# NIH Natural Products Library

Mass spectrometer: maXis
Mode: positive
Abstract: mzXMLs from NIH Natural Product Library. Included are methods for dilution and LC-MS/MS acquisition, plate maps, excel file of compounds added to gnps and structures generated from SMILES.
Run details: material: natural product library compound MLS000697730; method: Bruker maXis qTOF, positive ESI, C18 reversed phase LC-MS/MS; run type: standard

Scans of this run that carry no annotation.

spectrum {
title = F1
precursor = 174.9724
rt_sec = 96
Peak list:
156.9607 : 100%
116.9718 : 55%
140.9449 : 39%
97.9940 : 37%
111.0409 : 35%
}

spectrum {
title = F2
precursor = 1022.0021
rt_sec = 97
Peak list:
943.9857 : 100%
890.3946 : 51%
518.2047 : 40%
677.9922 : 36%
494.8990 : 32%
1012.0207 : 31%
944.9664 : 30%
945.9780 : 29%
476.7423 : 27%
940.1445 : 25%
779.5778 : 22%
977.9880 : 19%
455.9366 : 18%
944.1399 : 18%
901.9595 : 15%
731.7219 : 4%
}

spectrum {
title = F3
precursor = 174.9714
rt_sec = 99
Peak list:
138.9498 : 100%
156.9692 : 43%
153.8874 : 42%
112.0120 : 36%
110.0970 : 35%
125.0031 : 34%
}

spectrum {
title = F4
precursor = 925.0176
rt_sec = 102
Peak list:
922.0071 : 100%
923.0143 : 29%
789.9847 : 13%
677.9744 : 9%
565.9623 : 6%
453.9564 : 4%
321.9264 : 4%
790.9937 : 4%
678.9693 : 3%
250.9185 : 3%
454.9301 : 3%
342.9158 : 3%
321.9511 : 3%
546.9883 : 3%
679.0043 : 3%
922.2504 : 3%
451.9625 : 2%
339.9409 : 2%
247.9371 : 2%
586.9608 : 2%
229.9206 : 2%
743.9132 : 2%
}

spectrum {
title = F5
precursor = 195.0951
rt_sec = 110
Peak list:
172.9545 : 100%
152.9531 : 80%
120.9377 : 68%
131.0836 : 63%
174.9680 : 62%
134.9399 : 58%
138.9554 : 18%
}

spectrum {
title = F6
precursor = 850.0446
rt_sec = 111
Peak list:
807.9988 : 100%
175.9909 : 33%
676.9976 : 27%
809.0012 : 26%
563.9451 : 22%
675.9817 : 19%
694.0272 : 19%
165.9413 : 18%
448.7827 : 18%
356.9089 : 17%
543.9614 : 17%
609.9079 : 17%
348.9708 : 16%
178.0113 : 16%
589.5299 : 16%
380.9442 : 15%
809.9965 : 15%
472.9691 : 15%
661.7966 : 15%
678.9565 : 15%
243.9479 : 15%
586.9570 : 15%
}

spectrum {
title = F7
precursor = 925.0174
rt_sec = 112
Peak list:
922.0114 : 100%
923.0125 : 29%
789.9894 : 16%
677.9785 : 10%
565.9566 : 7%
433.9421 : 5%
453.9549 : 4%
678.9832 : 4%
321.9333 : 3%
319.9290 : 3%
543.9546 : 3%
566.9510 : 2%
675.9911 : 2%
791.0032 : 2%
248.9158 : 2%
229.9171 : 2%
250.9160 : 2%
679.9838 : 2%
454.9102 : 2%
}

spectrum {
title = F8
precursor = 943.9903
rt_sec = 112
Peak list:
943.9835 : 100%
507.4910 : 46%
498.4921 : 45%
303.9172 : 42%
423.4721 : 38%
416.0465 : 35%
376.8801 : 33%
210.9249 : 31%
490.7150 : 29%
426.8578 : 28%
515.5848 : 28%
516.8962 : 28%
638.8206 : 28%
879.0167 : 27%
670.4934 : 26%
871.3975 : 24%
662.1602 : 24%
716.7141 : 24%
902.0493 : 24%
921.9964 : 24%
732.7076 : 23%
802.3370 : 23%
}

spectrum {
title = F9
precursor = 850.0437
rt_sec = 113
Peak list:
807.9921 : 100%
808.9993 : 37%
567.7327 : 34%
677.0184 : 31%
422.9234 : 29%
671.8856 : 28%
696.0054 : 27%
808.0807 : 26%
523.9566 : 25%
655.9624 : 25%
656.0031 : 25%
694.0167 : 25%
436.8713 : 24%
619.1144 : 24%
563.0947 : 22%
328.1499 : 21%
675.9582 : 21%
543.9672 : 19%
471.9524 : 19%
513.8598 : 19%
648.5815 : 17%
809.0333 : 16%
}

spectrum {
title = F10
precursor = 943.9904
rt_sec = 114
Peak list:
943.9882 : 100%
443.4856 : 31%
454.9511 : 25%
424.4719 : 24%
518.9434 : 22%
650.2906 : 21%
728.0868 : 20%
932.0818 : 20%
342.2071 : 19%
331.9719 : 19%
611.7524 : 19%
545.9504 : 18%
637.7292 : 18%
485.2410 : 17%
296.9211 : 17%
663.7332 : 16%
875.2792 : 15%
611.7967 : 14%
310.9840 : 14%
789.9426 : 13%
923.0379 : 13%
398.9794 : 13%
}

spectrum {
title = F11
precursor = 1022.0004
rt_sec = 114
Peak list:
943.9927 : 100%
526.5127 : 84%
693.2040 : 41%
801.5702 : 31%
101.0017 : 29%
428.5000 : 29%
667.7748 : 29%
517.5388 : 26%
406.4042 : 25%
565.8087 : 24%
945.0077 : 21%
712.9198 : 18%
792.7421 : 17%
617.6838 : 10%
258.9311 : 4%
544.8000 : 4%
}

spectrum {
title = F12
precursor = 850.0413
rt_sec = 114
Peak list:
807.9926 : 100%
809.0094 : 46%
356.9238 : 34%
655.9672 : 34%
563.9496 : 33%
675.9902 : 31%
419.9854 : 29%
366.9694 : 29%
155.0004 : 28%
377.7808 : 28%
259.9538 : 27%
487.8663 : 27%
714.9619 : 27%
583.9565 : 26%
645.2452 : 26%
175.9908 : 25%
481.9758 : 25%
574.0144 : 25%
677.9803 : 25%
165.9413 : 24%
339.9355 : 24%
523.9656 : 24%
}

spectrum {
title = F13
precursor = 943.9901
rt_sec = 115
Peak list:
943.9812 : 100%
449.7909 : 45%
480.9801 : 45%
395.9955 : 41%
451.4978 : 37%
380.8665 : 35%
480.4957 : 35%
658.0027 : 34%
901.9990 : 33%
454.9469 : 32%
757.6063 : 31%
703.0644 : 31%
717.7801 : 29%
306.6784 : 28%
555.9808 : 27%
161.0121 : 26%
657.9619 : 26%
938.0464 : 26%
95.0066 : 26%
679.6360 : 26%
790.9948 : 26%
693.9117 : 25%
}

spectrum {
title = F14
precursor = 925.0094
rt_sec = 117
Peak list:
922.0085 : 100%
923.0122 : 41%
677.9739 : 10%
789.9913 : 10%
321.9310 : 5%
565.9608 : 4%
790.9909 : 3%
563.9685 : 3%
675.9713 : 3%
925.0231 : 3%
247.9318 : 2%
454.9390 : 2%
567.0044 : 2%
}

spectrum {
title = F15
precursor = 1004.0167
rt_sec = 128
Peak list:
350.9742 : 100%
943.9911 : 98%
657.9930 : 67%
901.9960 : 67%
733.4031 : 58%
677.9719 : 48%
725.9998 : 48%
969.2199 : 48%
606.7076 : 37%
916.9174 : 37%
354.3493 : 23%
920.2532 : 19%
303.0505 : 10%
}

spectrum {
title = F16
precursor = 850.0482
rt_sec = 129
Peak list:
807.9930 : 100%
808.9868 : 41%
563.9662 : 31%
473.8612 : 28%
101.8617 : 24%
470.9757 : 24%
584.0033 : 23%
695.9738 : 22%
498.7321 : 22%
677.0051 : 20%
590.8887 : 19%
223.1692 : 19%
339.9429 : 19%
470.7727 : 18%
637.9405 : 18%
718.7723 : 18%
473.3804 : 18%
168.9779 : 17%
635.9714 : 17%
431.9390 : 17%
497.9679 : 16%
449.9640 : 16%
}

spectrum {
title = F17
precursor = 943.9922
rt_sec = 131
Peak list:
943.9858 : 100%
480.4915 : 19%
545.9274 : 19%
524.8911 : 18%
554.7427 : 18%
663.9592 : 17%
219.9751 : 17%
901.9777 : 17%
657.9775 : 16%
856.8121 : 16%
697.5396 : 15%
498.5011 : 14%
500.7967 : 14%
550.0648 : 14%
565.9557 : 14%
442.4972 : 12%
626.0224 : 12%
885.9759 : 11%
266.2751 : 10%
616.2010 : 10%
692.0363 : 10%
600.2778 : 9%
}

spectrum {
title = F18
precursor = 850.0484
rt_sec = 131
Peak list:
808.0005 : 100%
809.0065 : 98%
675.9696 : 57%
451.9591 : 43%
563.9652 : 40%
613.7973 : 38%
757.5408 : 38%
226.9519 : 36%
214.9937 : 35%
359.9574 : 35%
262.0214 : 29%
610.7095 : 29%
655.9573 : 29%
807.7527 : 27%
523.9339 : 26%
659.7758 : 26%
542.0374 : 25%
648.6880 : 25%
676.9822 : 24%
810.0340 : 24%
785.3348 : 23%
809.0801 : 23%
}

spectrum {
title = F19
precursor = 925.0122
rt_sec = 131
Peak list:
922.0078 : 100%
923.0119 : 37%
789.9891 : 16%
677.9826 : 11%
565.9654 : 7%
453.9478 : 6%
790.9902 : 5%
545.9498 : 5%
321.9313 : 4%
454.9349 : 3%
678.9774 : 3%
678.0490 : 3%
247.9337 : 3%
566.9676 : 3%
229.9200 : 3%
259.9380 : 2%
441.9906 : 2%
657.9759 : 2%
256.9680 : 2%
341.9365 : 2%
925.0076 : 2%
158.1709 : 2%
}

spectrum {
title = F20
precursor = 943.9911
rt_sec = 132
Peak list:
943.9939 : 100%
638.8459 : 37%
941.8669 : 32%
341.1111 : 31%
566.0080 : 29%
149.0643 : 28%
143.0034 : 26%
443.8423 : 25%
498.4835 : 24%
504.9477 : 24%
482.9904 : 23%
688.6373 : 23%
533.4713 : 22%
902.0034 : 22%
284.9079 : 21%
395.9720 : 20%
422.7722 : 20%
451.9930 : 19%
638.0312 : 18%
767.2352 : 18%
518.8123 : 17%
783.4063 : 17%
}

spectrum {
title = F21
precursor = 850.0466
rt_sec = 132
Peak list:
808.0079 : 100%
809.0029 : 51%
436.9422 : 32%
155.9336 : 25%
563.9832 : 23%
810.9975 : 21%
568.9571 : 20%
738.1540 : 20%
300.9337 : 19%
343.8847 : 19%
226.9490 : 18%
655.9951 : 18%
339.0116 : 17%
675.9659 : 17%
810.0569 : 17%
583.9666 : 17%
254.9751 : 16%
395.4295 : 16%
378.9232 : 16%
655.6924 : 16%
543.9484 : 15%
809.9821 : 14%
}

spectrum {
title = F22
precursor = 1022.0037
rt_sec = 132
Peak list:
943.9849 : 100%
156.2047 : 30%
944.9990 : 24%
1015.8937 : 22%
560.7736 : 21%
929.2956 : 21%
922.0109 : 21%
306.8633 : 19%
528.4998 : 18%
599.0936 : 18%
766.7335 : 17%
634.9081 : 14%
490.8034 : 13%
946.2638 : 12%
534.1841 : 4%
}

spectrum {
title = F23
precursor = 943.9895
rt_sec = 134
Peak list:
395.9917 : 100%
675.9315 : 73%
328.9257 : 70%
386.4571 : 65%
635.8260 : 59%
514.0134 : 54%
790.9896 : 51%
365.0999 : 49%
452.4755 : 48%
565.8848 : 48%
824.2748 : 48%
266.0219 : 46%
679.9684 : 46%
748.7416 : 44%
902.0316 : 44%
922.0048 : 44%
530.0107 : 43%
648.5817 : 43%
607.9975 : 41%
535.6847 : 38%
560.8820 : 35%
671.9374 : 35%
}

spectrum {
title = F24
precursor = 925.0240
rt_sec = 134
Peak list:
922.0113 : 100%
923.0061 : 31%
789.9877 : 12%
677.9752 : 8%
565.9582 : 4%
790.9968 : 4%
453.9507 : 4%
678.9937 : 4%
247.9345 : 4%
341.9352 : 3%
566.9574 : 3%
451.9590 : 3%
246.9196 : 3%
433.9465 : 3%
175.9889 : 3%
254.9670 : 3%
245.9354 : 3%
545.9650 : 2%
248.9141 : 2%
361.9444 : 2%
770.0231 : 2%
563.9719 : 2%
}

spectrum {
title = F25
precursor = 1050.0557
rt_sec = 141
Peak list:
129.0535 : 100%
135.0184 : 61%
765.5483 : 57%
790.0096 : 57%
498.4563 : 55%
702.1251 : 45%
349.2383 : 42%
985.1337 : 41%
980.0240 : 40%
527.3193 : 37%
755.6789 : 37%
881.8804 : 35%
598.9128 : 34%
979.9555 : 34%
134.9976 : 33%
652.8968 : 33%
838.6733 : 33%
1005.9713 : 33%
130.0578 : 30%
917.6337 : 28%
910.4250 : 27%
824.6341 : 26%
}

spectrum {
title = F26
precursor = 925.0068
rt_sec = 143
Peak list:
922.0100 : 100%
923.0103 : 40%
677.9836 : 13%
789.9824 : 10%
321.9278 : 7%
565.9708 : 5%
453.9405 : 5%
247.9333 : 4%
790.9916 : 4%
566.9552 : 4%
678.9755 : 3%
250.9169 : 3%
543.9587 : 3%
259.9410 : 3%
675.9614 : 2%
657.9744 : 2%
924.9968 : 2%
921.8232 : 2%
229.9206 : 2%
341.9335 : 2%
299.9228 : 2%
566.9901 : 2%
}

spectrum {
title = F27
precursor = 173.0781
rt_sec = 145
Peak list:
152.9533 : 100%
95.0939 : 85%
138.9577 : 83%
156.9593 : 74%
116.9266 : 63%
}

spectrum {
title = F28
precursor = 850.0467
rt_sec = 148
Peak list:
808.0032 : 100%
808.9940 : 63%
676.0059 : 39%
466.8554 : 36%
482.0108 : 36%
543.9805 : 34%
655.9775 : 30%
808.0954 : 30%
531.9551 : 27%
164.9505 : 26%
245.9353 : 26%
339.7814 : 26%
488.8825 : 26%
717.9668 : 26%
544.9930 : 24%
563.9634 : 24%
656.8444 : 23%
810.0225 : 21%
603.7400 : 21%
656.0234 : 20%
675.9467 : 19%
598.8303 : 19%
}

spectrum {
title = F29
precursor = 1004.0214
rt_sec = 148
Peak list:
944.0071 : 100%
811.2975 : 38%
944.9841 : 37%
757.3434 : 36%
565.9698 : 34%
795.6702 : 32%
417.9282 : 28%
738.7647 : 28%
829.9355 : 27%
450.7496 : 26%
859.6572 : 19%
600.1314 : 15%
566.9646 : 11%
338.1910 : 5%
348.0103 : 5%
929.1920 : 5%
}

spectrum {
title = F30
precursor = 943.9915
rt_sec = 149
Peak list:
943.9994 : 100%
442.4678 : 38%
460.0769 : 35%
902.0035 : 34%
515.6074 : 32%
451.4847 : 31%
804.7405 : 28%
424.4885 : 27%
545.9553 : 27%
404.8771 : 26%
498.5055 : 25%
480.7882 : 24%
490.8164 : 24%
247.8179 : 23%
722.7533 : 23%
580.8491 : 22%
495.0497 : 21%
618.6936 : 21%
789.9709 : 21%
734.7186 : 20%
607.0310 : 19%
611.5164 : 19%
}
